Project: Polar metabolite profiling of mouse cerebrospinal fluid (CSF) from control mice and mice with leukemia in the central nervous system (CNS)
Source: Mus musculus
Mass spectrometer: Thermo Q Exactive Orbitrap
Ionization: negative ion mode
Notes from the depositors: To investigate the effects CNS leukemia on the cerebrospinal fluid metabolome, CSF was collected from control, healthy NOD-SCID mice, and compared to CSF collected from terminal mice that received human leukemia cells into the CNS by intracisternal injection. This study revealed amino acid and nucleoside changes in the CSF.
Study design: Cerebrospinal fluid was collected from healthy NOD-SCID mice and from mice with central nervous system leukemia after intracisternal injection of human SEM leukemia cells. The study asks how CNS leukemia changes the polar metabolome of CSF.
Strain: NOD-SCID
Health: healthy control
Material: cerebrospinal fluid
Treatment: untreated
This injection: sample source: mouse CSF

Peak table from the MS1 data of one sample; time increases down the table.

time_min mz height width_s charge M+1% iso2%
1.89 634.092 4.6e5 9 - - -
1.92 349.978 2.3e6 10 - - -
1.92 416.948 1.1e6 17 - - -
1.92 332.975 9.4e5 10 - - -
1.92 869.989 9.0e5 17 - - -
1.92 179.017 7.8e5 16 - - -
1.92 619.977 6.3e5 5 - - -
1.92 477.081 5.0e5 8 - - -
1.92 516.030 4.7e5 7 - - -
1.92 438.991 4.5e5 8 - - -
1.92 235.031 4.5e5 7 - - -
1.92 486.940 4.5e5 5 - - -
1.92 278.983 4.3e5 5 - - -
1.94 269.140 1.0e6 7 - - -
1.94 585.928 5.8e5 12 - - -
1.95 503.973 2.8e6 11 1 28 44
1.95 456.974 2.7e6 12 1 26 62
1.95 272.096 1.9e6 6 - - -
1.95 551.955 1.6e6 13 1 26 -
1.95 185.155 1.4e6 11 - - -
1.95 251.483 1.3e6 9 - - -
1.95 195.070 1.1e6 13 - - -
1.95 273.478 8.8e5 10 - - -
1.95 423.044 7.6e5 5 - - -
1.95 236.484 7.0e5 4 - - -
1.95 375.997 6.2e5 8 - - -
1.95 442.921 5.2e5 5 - - -
1.96 639.901 2.2e6 12 1 35 -
1.96 282.207 4.4e5 11 - - -
1.97 350.985 3.5e6 13 1 17 57
1.97 296.036 1.6e6 6 - - -
1.97 583.931 1.4e6 13 - - -
1.97 209.095 9.7e5 8 - - -
1.97 605.058 8.9e5 9 - - -
1.97 148.061 7.8e5 38 - - -
1.97 253.145 6.2e5 12 - - -
1.97 252.482 4.3e5 8 - - -
2.00 165.041 3.0e6 13 - - -
2.00 376.974 1.8e6 12 1 17 -
2.00 302.061 1.3e6 13 1 21 -
